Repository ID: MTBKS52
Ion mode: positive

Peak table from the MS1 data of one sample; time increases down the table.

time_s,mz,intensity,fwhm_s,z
1058,834.756,1.4e1,5,-
1058,229.141,1.3e1,6,-
1058,619.605,5.4e1,10,-
1058,634.886,4.3e1,9,-
1058,766.766,2.4e1,6,-
1058,906.836,2.4e1,6,-
1058,711.649,1.7e1,3,-
1059,605.591,3.6e1,4,-
1059,585.528,2.3e1,4,-
1059,877.856,1.8e1,6,-
1059,479.435,9.7e0,4,-
1059,660.649,5.7e1,22,-
1059,838.855,3.9e1,5,-
1059,802.807,3.7e1,8,-
1059,586.529,3.2e1,4,-
1059,597.623,2.4e1,5,-
1059,537.910,2.2e1,4,-
1059,806.801,1.5e1,4,-
1060,576.562,5.1e1,5,-
1060,621.613,4.9e1,10,-
1060,588.549,3.9e1,5,-
1060,643.609,3.8e1,5,-
1060,635.629,3.5e1,6,-
1060,551.534,2.7e1,6,-
1060,215.137,2.0e1,5,-
1060,498.909,5.5e1,4,-
1060,688.660,5.0e1,3,-
1060,572.511,2.5e1,3,-
1060,741.882,2.4e1,5,-
1060,102.093,2.4e1,14,-
1060,242.935,1.5e1,3,-
1061,587.520,4.0e1,5,-
1061,589.543,3.9e1,5,-
1061,657.614,3.9e1,10,-
1061,609.631,3.7e1,4,-
1061,642.598,3.6e1,2,-
1061,647.626,3.5e1,4,-
1061,678.692,5.1e1,5,-
1061,702.879,4.8e1,7,-
1061,616.583,4.6e1,3,-
1061,575.528,3.4e1,4,-
1061,770.852,3.3e1,4,-
1061,548.516,3.3e1,5,-
1061,583.598,3.0e1,4,-
1061,703.698,2.7e1,4,-
1061,573.515,2.7e1,4,-
1061,613.539,2.5e1,4,-
1061,535.508,2.4e1,5,-
1062,552.554,5.4e1,3,-
1062,566.901,5.0e1,4,-
1062,565.560,4.0e1,11,-
1062,702.685,3.0e1,3,-
1062,534.509,2.8e1,6,-
1062,521.486,2.6e1,4,-
1062,539.531,2.3e1,3,-
1062,530.846,2.2e1,3,-
1062,527.440,1.7e1,6,-
1062,757.710,1.6e1,6,-
1062,809.864,1.5e1,4,-
1062,582.871,1.2e1,4,-
1062,564.556,5.6e1,13,-
1062,538.544,5.1e1,15,-
1062,674.655,4.9e1,6,-
1062,664.676,4.9e1,4,-
1062,512.532,2.9e1,8,-
1062,532.484,2.7e1,5,-
1063,676.676,4.8e1,10,-
1063,704.703,4.1e1,6,-
1063,690.697,4.1e1,8,-
1063,629.580,3.8e1,7,-
1063,522.509,3.2e1,4,-
1063,520.491,2.4e1,6,-
1063,596.611,6.1e1,9,-
1063,566.579,5.9e1,9,-
1063,601.559,3.9e1,5,-
1063,561.527,3.5e1,4,-
1063,510.514,3.3e1,4,-
1063,730.705,3.1e1,5,-
1063,613.555,3.0e1,2,-
1063,615.575,3.0e1,10,-
1063,559.502,2.6e1,7,-
1063,571.501,2.3e1,8,-
1063,794.770,1.5e1,5,-
1064,576.552,5.9e1,10,-
1064,605.581,5.2e1,6,-
1064,602.574,4.7e1,5,-
1064,645.621,3.9e1,6,-
1064,686.658,3.7e1,12,-
1064,563.539,3.2e1,7,-
1064,546.501,2.9e1,7,-
1064,102.131,1.6e1,7,-
1064,658.626,5.7e1,5,-
1064,550.533,5.1e1,3,-
1064,595.593,4.6e1,4,-
1064,670.628,3.4e1,5,-
1064,600.559,3.0e1,7,-
1064,573.530,2.6e1,5,-
1064,494.483,2.0e1,5,-
1064,509.487,1.8e1,5,-
1064,518.465,1.7e1,8,-
1065,604.590,6.0e1,6,-
1065,646.626,5.9e1,7,-
1065,644.614,5.2e1,8,-
1065,596.620,5.1e1,3,-
1065,568.590,5.1e1,13,-
1065,540.555,5.0e1,7,-
1065,633.622,4.4e1,14,-
1065,508.494,3.1e1,10,-
1065,547.506,2.6e1,7,-
1065,632.610,6.1e1,2,-
1065,662.665,5.7e1,6,-
1065,538.534,4.5e1,4,-
1065,692.691,4.2e1,3,-
1065,623.634,4.2e1,2,-
1065,577.549,3.8e1,7,-
1065,683.640,2.6e1,3,-
1065,535.500,2.5e1,4,-
1065,655.597,2.4e1,3,-
1065,702.869,2.0e1,3,-
1065,501.421,1.0e1,5,-
1066,579.567,5.0e1,7,-
1066,671.626,2.9e1,5,-
1066,129.995,2.9e1,6,-
1066,712.681,2.2e1,4,-
1066,521.492,2.2e1,12,-
1066,697.652,2.2e1,7,-
1066,506.478,2.1e1,6,-
1066,505.458,1.4e1,3,-
1067,603.571,4.6e1,5,-
1067,536.528,4.5e1,3,-
1067,593.593,4.1e1,4,-
1067,630.590,4.1e1,4,-
1067,659.615,3.9e1,4,-
1067,587.528,3.1e1,4,-
1067,486.282,1.9e1,2,-
1067,555.574,1.9e1,4,-
1067,339.359,1.3e1,3,-
1067,569.493,1.2e1,7,-
1067,656.620,3.0e1,6,-
1068,105.960,5.0e1,14,-
1068,663.656,3.8e1,3,-
1068,527.865,5.4e1,3,-
1068,675.639,3.0e1,3,-
1069,272.896,5.6e1,5,-
1070,271.893,5.6e1,3,-
1070,196.000,2.4e1,2,-
1071,301.904,2.5e1,5,-
1071,138.972,2.4e1,3,-
1071,165.991,6.0e1,6,-
1071,125.969,3.6e1,4,-
1071,124.965,2.2e1,3,-
1071,139.471,1.9e1,4,-
1072,313.820,3.9e1,4,-
1072,446.730,2.8e1,4,-
1073,214.899,2.7e1,4,-
1073,124.962,2.3e1,4,-
1073,479.724,1.8e1,5,-
1073,412.753,1.4e1,4,-
1074,126.970,2.8e1,6,-
1074,558.701,1.0e1,5,-
1074,102.512,9.1e0,7,-
1074,420.806,4.4e1,7,-
1074,158.013,1.9e1,7,-
1074,377.810,1.7e1,5,-
1074,178.992,1.2e1,3,-
1075,140.964,3.4e1,3,-
1075,117.973,1.1e1,3,-
1075,508.718,9.1e0,3,-
1076,117.944,1.9e1,5,-
1076,195.994,9.6e0,4,-
1076,149.962,4.9e1,11,-
1076,110.524,4.0e1,15,-
1077,494.821,4.1e1,6,-
1077,206.443,9.5e0,3,-
1077,185.990,6.1e1,17,-
1077,172.000,4.8e1,12,-
1077,671.662,1.1e1,3,-
1078,295.887,1.9e1,4,-
1078,404.817,1.4e1,4,-
1078,199.990,1.3e1,4,-
1078,364.799,1.2e1,7,-
1078,102.100,1.1e1,4,-
1079,275.902,4.5e1,6,-
1079,260.884,2.8e1,4,-
1079,117.938,1.7e1,5,-
1079,136.462,1.5e1,5,-
1079,512.831,3.1e1,7,-
1079,146.985,2.1e1,6,-
1080,136.472,1.5e1,8,-
1080,299.912,3.8e1,5,-
1080,153.004,1.6e1,6,-
1081,304.902,4.1e1,4,-
1081,297.894,1.3e1,4,-
1081,169.985,4.2e1,7,-
1081,143.966,3.3e1,4,-
1081,245.878,1.6e1,4,-
1081,129.960,1.3e1,6,-
1081,570.722,9.1e0,3,-
1082,259.896,5.7e1,13,-
1082,238.377,1.5e1,6,-
1082,217.864,1.2e1,7,-
1082,148.478,1.2e1,3,-
1082,318.947,1.0e1,4,-
1082,140.966,2.4e1,5,-
1082,117.968,1.3e1,9,-
1082,124.965,9.1e0,5,-
1083,147.972,4.8e1,4,-
1083,156.016,2.5e1,6,-
1084,276.907,3.0e1,6,-
1084,361.809,2.3e1,4,-
1084,404.828,1.1e1,3,-
1084,365.793,1.0e1,4,-
1084,201.015,5.9e1,12,-
1084,115.975,4.1e1,21,-
1084,171.999,3.4e1,8,-
1084,112.959,2.8e1,5,-
1085,525.730,1.0e1,4,-
1085,300.917,1.3e1,3,-
1086,112.019,2.8e1,11,-
1086,238.381,1.9e1,5,-
1086,509.734,2.9e1,13,-
1086,140.962,2.2e1,3,-
1086,144.992,1.6e1,5,-
1087,131.983,1.9e1,5,-
1087,127.456,1.1e1,5,-
1087,264.879,1.0e1,4,-
1087,124.961,1.0e1,4,-
1087,414.760,1.3e1,5,-
1087,293.874,1.3e1,4,-
1087,145.977,1.0e1,4,-
1088,149.960,2.6e1,9,-
1088,244.877,3.5e1,7,-
1088,112.964,3.1e1,6,-
1088,110.521,1.3e1,7,-
1088,217.868,1.3e1,4,-
1088,108.968,1.1e1,3,-
1089,259.900,3.6e1,4,-
1090,481.743,1.4e1,6,-
1091,126.972,1.3e1,5,-
1091,184.991,2.2e1,6,-
1091,597.662,1.1e1,3,-
1092,102.099,1.3e1,5,-
1092,275.901,2.9e1,5,-
1093,234.948,1.1e1,4,-
1094,112.967,2.2e1,6,-
1094,236.952,1.2e1,5,-
1094,131.937,1.1e1,13,-
1095,140.961,2.0e1,6,-
1095,156.017,1.9e1,3,-
1095,361.800,1.0e1,4,-
1095,114.970,3.5e1,4,-
1095,259.892,3.1e1,3,-
1096,117.940,1.8e1,7,-
1096,154.970,1.6e1,4,-
1097,293.850,1.1e1,3,-
1097,287.903,5.1e1,4,-
1098,118.943,1.4e1,4,-
1098,160.992,1.2e1,7,-
1099,100.508,1.2e1,4,-
1099,512.828,1.1e1,3,-
1100,100.937,1.1e1,6,-
1101,244.882,1.5e1,4,-
1101,140.997,1.4e1,4,-
1101,235.878,1.0e1,3,-
1101,287.898,3.1e1,5,-
1101,140.968,1.2e1,3,-
1102,111.974,2.7e1,13,-
1102,143.962,4.2e1,5,-
1102,117.944,2.0e1,5,-
1102,154.971,1.6e1,3,-
1104,258.894,5.9e1,4,-
1105,114.973,2.6e1,5,-
1105,241.881,1.3e1,5,-
1105,146.945,1.2e1,3,-
1106,163.947,1.3e1,3,-
1106,185.990,2.1e1,4,-
1107,130.975,5.1e1,7,-
1107,139.969,4.7e1,30,-
1107,145.936,3.1e1,6,-
1107,201.014,2.5e1,6,-
1107,217.870,9.1e0,4,-
1108,159.972,4.2e1,5,-
1108,140.960,1.2e1,6,-
1108,143.967,3.7e1,5,-
1109,338.861,1.3e1,4,-
1109,159.977,2.6e1,6,-
1110,142.966,4.2e1,3,-
1110,117.943,2.7e1,6,-
1110,107.954,1.0e1,6,-
1110,114.971,3.3e1,7,-
1111,258.896,5.1e1,9,-
1111,102.093,1.5e1,5,-
1111,100.933,1.0e1,6,-
1112,135.952,2.2e1,3,-
1113,155.010,3.6e1,7,-
1113,145.942,2.5e1,4,-
1113,408.796,2.3e1,3,-
1113,303.912,1.1e1,4,-
1114,182.990,2.5e1,3,-
1114,241.889,1.0e1,4,-
1115,154.971,1.4e1,7,-
1115,146.937,1.9e1,3,-
1116,100.936,1.3e1,3,-
1116,193.931,1.8e1,6,-
1117,155.008,4.0e1,9,-
1117,163.947,1.0e1,5,-
1118,158.970,5.8e1,11,-
1118,143.966,3.8e1,12,-
1118,263.871,1.6e1,3,-
1118,160.991,1.4e1,2,-
1119,142.968,4.5e1,6,-
1122,163.952,1.5e1,6,-
1122,102.094,1.5e1,10,-
1122,135.954,3.5e1,8,-
1123,142.965,3.3e1,4,-
1123,453.808,9.1e0,6,-
1123,142.970,3.3e1,6,-
1124,149.962,9.1e0,6,-
1125,145.935,2.4e1,11,-
1127,135.950,2.5e1,3,-
1127,408.797,1.4e1,5,-
1129,142.967,2.7e1,7,-
1129,128.961,2.7e1,4,-
1129,146.945,1.6e1,9,-
1133,142.973,3.1e1,5,-
1134,117.942,3.5e1,18,-
1135,135.953,3.5e1,6,-
1135,155.008,3.2e1,6,-
1135,163.944,1.1e1,6,-
1137,158.970,4.9e1,18,-
1139,182.978,1.3e1,4,-
1139,102.096,1.5e1,17,-
1140,118.948,5.3e1,42,-
1140,102.092,1.6e1,3,-
1142,100.936,1.7e1,11,-
1144,139.969,2.8e1,14,-
1144,159.977,1.7e1,6,-
1144,143.965,3.2e1,18,-
1144,408.791,1.2e1,5,-
1145,146.939,1.0e1,3,-
1145,155.006,2.8e1,7,-
1145,144.968,1.1e1,3,-
1146,145.937,4.2e1,11,-
1146,107.955,1.2e1,8,-
1147,135.951,3.4e1,15,-
1147,114.971,1.2e1,7,-
1148,146.946,1.7e1,7,-
1149,107.960,1.4e1,6,-
1149,178.003,9.1e0,5,-
1149,130.976,2.5e1,9,-
1150,128.960,2.2e1,7,-
1151,145.972,1.3e1,7,-
1152,118.947,4.3e1,15,-
1152,135.949,3.3e1,5,-
1152,155.006,2.2e1,14,-
1152,102.096,1.5e1,7,-
1152,186.957,1.6e1,6,-
1153,100.933,1.2e1,3,-
1154,130.970,2.0e1,6,-
1154,263.880,1.8e1,6,-
1154,258.895,1.0e1,9,-
1155,128.954,1.8e1,5,-
1156,143.963,2.8e1,10,-
1156,144.970,1.0e1,5,-
1156,142.965,2.4e1,11,-
1157,135.953,3.5e1,4,-
1157,262.868,1.3e1,6,-
1157,145.938,3.2e1,10,-
1157,146.943,1.7e1,6,-
1160,107.953,1.1e1,11,-
1160,100.940,1.0e1,3,-
1161,145.934,2.7e1,5,-
1161,185.987,1.4e1,5,-
1162,100.934,1.2e1,3,-
1165,159.972,9.6e0,4,-
